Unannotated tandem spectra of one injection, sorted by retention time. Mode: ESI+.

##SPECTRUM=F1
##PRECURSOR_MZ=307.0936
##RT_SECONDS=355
105.0365;1000  163.0796;435  216.9869;179  164.0820;168  104.1146;100
106.0445;77  228.9799;72  254.9950;68  184.0721;60  165.0571;57
215.0217;57  121.0160;52  190.9646;52  305.1996;52
//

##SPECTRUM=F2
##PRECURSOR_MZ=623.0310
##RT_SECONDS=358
540.0065;1000  623.0311;953  477.9886;444  393.9732;324  558.0140;262
475.9921;260  455.9814;216  337.1059;183  413.9765;182  415.9708;182
541.0151;144  331.9510;124  184.0756;116  291.9388;97
//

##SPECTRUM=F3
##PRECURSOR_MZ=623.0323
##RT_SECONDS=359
540.0085;1000  623.0304;899  477.9894;473  558.0170;386  393.9719;230
475.9912;219  455.9881;212  415.9696;141  541.0089;135  337.1056;129
331.9533;120  184.0783;118  351.9586;109  413.9807;106
//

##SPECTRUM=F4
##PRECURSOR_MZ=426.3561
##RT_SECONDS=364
426.3547;1000  184.0759;570  144.1089;219  149.1368;163  367.2740;159
283.1888;117  107.0852;116  215.0222;115  247.2504;105  297.2037;102
209.1982;97  144.0878;95  105.0351;83  365.1417;82
//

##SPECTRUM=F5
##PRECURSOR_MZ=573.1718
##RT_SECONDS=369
573.1713;1000  184.0743;143  233.0807;78  381.0930;40  451.1362;35
104.1118;22  149.0651;14  382.0724;13  365.1346;12  234.0841;11
382.0995;11  163.0816;9  258.1139;7  452.1390;7
//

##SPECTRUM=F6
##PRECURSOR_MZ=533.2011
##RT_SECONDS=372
503.1371;1000  163.0777;876  105.0373;602  399.1098;432  362.1268;427
504.1397;297  521.1469;274  301.1089;232  381.1016;112  400.1137;111
215.0252;95  319.0482;88  522.1473;83  505.1415;78
//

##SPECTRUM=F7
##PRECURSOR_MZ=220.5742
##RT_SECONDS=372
215.0248;1000  105.0366;636  197.0123;166  160.9947;120  216.0316;101
179.0025;88  161.0997;83  202.0142;63  214.9760;60  106.0350;49
163.0724;40  146.0747;38  175.0069;35  219.0133;34
//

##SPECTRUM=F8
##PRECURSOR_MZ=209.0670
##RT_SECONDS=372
105.0375;1000  197.0116;432  179.0056;287  160.9967;197  184.0033;108
178.9811;94  198.0192;89  202.0160;88  135.1211;81  105.0057;80
187.0184;79  119.0940;71  163.0638;71  175.0281;71
//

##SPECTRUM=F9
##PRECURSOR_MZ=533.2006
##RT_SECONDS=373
163.0780;1000  503.1375;880  399.1093;538  105.0369;533  521.1448;358
362.1266;258  504.1402;244  400.1143;142  301.1079;135  215.0238;129
164.0817;128  522.1498;111  381.1010;78  319.0477;78
//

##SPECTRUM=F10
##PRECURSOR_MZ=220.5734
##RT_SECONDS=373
215.0236;1000  105.0372;742  197.0177;234  179.0003;131  160.9866;108
212.9916;77  106.0367;76  202.0130;67  147.0787;59  216.0287;56
196.9876;51  121.0717;50  136.0926;45  217.0302;44
//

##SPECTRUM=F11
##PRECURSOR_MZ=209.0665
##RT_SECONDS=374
105.0377;1000  197.0116;711  179.0058;258  160.9948;141  160.9842;122
149.0716;103
//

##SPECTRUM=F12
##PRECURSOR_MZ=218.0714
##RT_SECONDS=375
198.1304;1000  215.0222;259  199.1341;205  105.0381;106  214.9883;67
168.0843;49  160.9880;36  216.1438;33  135.0834;30  177.0096;27
//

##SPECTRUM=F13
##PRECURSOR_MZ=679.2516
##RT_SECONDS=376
365.1336;1000  337.1053;215  366.1375;210  184.0741;69  338.1062;46
367.1373;32  243.0993;28
//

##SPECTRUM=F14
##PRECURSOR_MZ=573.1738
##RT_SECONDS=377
573.1768;1000  184.0776;463  365.1360;254  233.0830;105  233.0640;78
185.0715;71  313.0645;69  215.1836;63  262.1103;60  114.0609;57
264.0854;57  366.1494;57  208.0073;55  226.0757;53
//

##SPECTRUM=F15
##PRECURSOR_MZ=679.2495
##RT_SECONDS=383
365.1353;1000  184.0737;303  366.1383;246  337.1026;226  335.2188;74
338.1044;50  243.1011;48  185.0809;46  367.1487;35  337.0599;28
//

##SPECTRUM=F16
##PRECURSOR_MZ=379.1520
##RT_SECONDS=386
266.1903;1000  379.1488;376  95.0912;194  203.0421;190  278.1932;189
111.0273;174  184.0780;167  377.2603;148  301.0993;139  125.0459;126
249.1632;125  201.0234;116  223.1485;111  267.1970;109
//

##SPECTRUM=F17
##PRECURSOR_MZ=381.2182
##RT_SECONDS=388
266.1917;1000  381.2223;817  203.0506;616  111.0304;286  379.1490;272
353.2210;247  95.0894;223  278.1875;218  209.1367;184  252.1832;178
211.1451;175  223.1477;172  119.0902;161  220.2062;159
//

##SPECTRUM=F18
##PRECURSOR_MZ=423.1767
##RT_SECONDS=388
423.1768;1000  301.1393;177  184.0771;148  420.2762;117  421.2863;115
365.1368;65  404.1555;59  163.0123;58  119.0733;47  184.0363;46
159.1199;38  247.0870;38  176.0656;37  241.1656;36
//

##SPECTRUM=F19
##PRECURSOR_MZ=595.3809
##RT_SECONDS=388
595.3854;1000  184.0766;112  301.1408;55  319.2216;36  243.1095;28
593.4509;24  593.3688;22  469.2569;22  331.1699;22  287.1350;21
212.1599;18  181.0814;17  159.0824;16  365.1390;16
//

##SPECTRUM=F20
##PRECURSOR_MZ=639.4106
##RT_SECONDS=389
639.4076;1000  184.0753;680  365.1328;375  337.1093;113  185.0766;84
365.0609;52  366.1328;51  98.9897;50  228.0640;47  165.0938;37
553.2372;36  253.1808;32  217.0181;30  592.4797;24
//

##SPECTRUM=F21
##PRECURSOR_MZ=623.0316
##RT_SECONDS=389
540.0037;1000  623.0329;972  477.9886;443  558.0182;438  184.0733;303
393.9689;283  455.9868;281  475.9927;265  413.9759;175  541.0086;161
331.9538;156  351.9579;110  415.9706;106  457.9851;93
//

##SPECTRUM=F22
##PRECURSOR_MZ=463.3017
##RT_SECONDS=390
463.3005;1000  294.3164;121  184.0750;108  461.2954;56  337.1656;39
312.3246;35  123.1189;33  163.0897;33  393.1767;30  225.9828;30
337.1112;29  385.2605;27  447.2950;27  394.1987;26
//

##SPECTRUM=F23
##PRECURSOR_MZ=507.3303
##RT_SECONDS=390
507.3286;1000  184.0725;95  287.0742;60  339.2776;59  261.1108;58
185.0763;50  183.1158;39  167.0901;39  365.0166;38  127.0361;38
461.2614;37  227.1985;35  130.0552;33  203.1703;33
//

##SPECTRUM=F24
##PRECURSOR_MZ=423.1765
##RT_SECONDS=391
423.1759;1000  301.1370;595  184.0769;133  105.0358;62  365.1142;51
302.1479;48  421.3325;44  411.2014;43  104.1101;34  403.1545;34
167.0708;32  362.2563;31  420.2852;31  237.1472;30
//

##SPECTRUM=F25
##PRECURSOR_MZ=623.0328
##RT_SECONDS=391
540.0046;1000  623.0328;795  477.9880;389  558.0140;301  184.0757;279
393.9676;230  475.9913;187  455.9860;163  413.9775;145  415.9753;145
331.9532;144  541.0079;115  351.9618;82  289.9423;68
//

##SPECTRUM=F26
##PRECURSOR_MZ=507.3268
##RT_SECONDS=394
507.3311;1000  184.0771;293  261.1137;229  409.1313;218  104.1093;160
287.0916;140  505.3594;113  173.0261;92  410.1279;86  385.1523;84
247.0690;78  377.2367;78  184.0436;70  339.2860;70
//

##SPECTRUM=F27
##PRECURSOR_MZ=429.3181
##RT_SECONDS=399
429.3185;1000  184.0761;106  147.1285;42  215.1340;40  104.1105;33
163.0185;33  137.0316;32  105.0435;30  110.0976;29  343.2155;29
131.0903;28  219.0356;28  373.2345;28  371.1131;28
//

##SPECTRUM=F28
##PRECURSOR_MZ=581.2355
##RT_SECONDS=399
581.2368;1000  361.1242;481  459.1972;237  184.0725;153  460.2067;133
239.0880;103  261.1134;91  362.1313;72  579.3403;55  460.1095;55
361.0590;53  478.3275;43  261.0548;43  403.1922;43
//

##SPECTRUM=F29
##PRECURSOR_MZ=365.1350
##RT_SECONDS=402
365.1368;1000  363.2614;91  119.0844;72  184.0757;65  185.1315;65
167.0291;63  133.1255;58  271.2372;56  167.0867;55  187.1524;55
//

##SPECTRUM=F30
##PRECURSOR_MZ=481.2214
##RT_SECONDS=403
481.2206;1000  359.1803;436  184.0723;135  359.1223;84  360.1899;75
361.1901;39  360.1472;36  478.3268;34  116.0675;32  341.3036;32
479.3307;30  233.1676;28  360.1134;28  208.0444;27
//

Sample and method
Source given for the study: animalia
Instrument: maXis
Preparation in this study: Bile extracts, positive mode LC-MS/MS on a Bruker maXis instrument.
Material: bile
Method: positive mode LC-MS/MS, maXis
Data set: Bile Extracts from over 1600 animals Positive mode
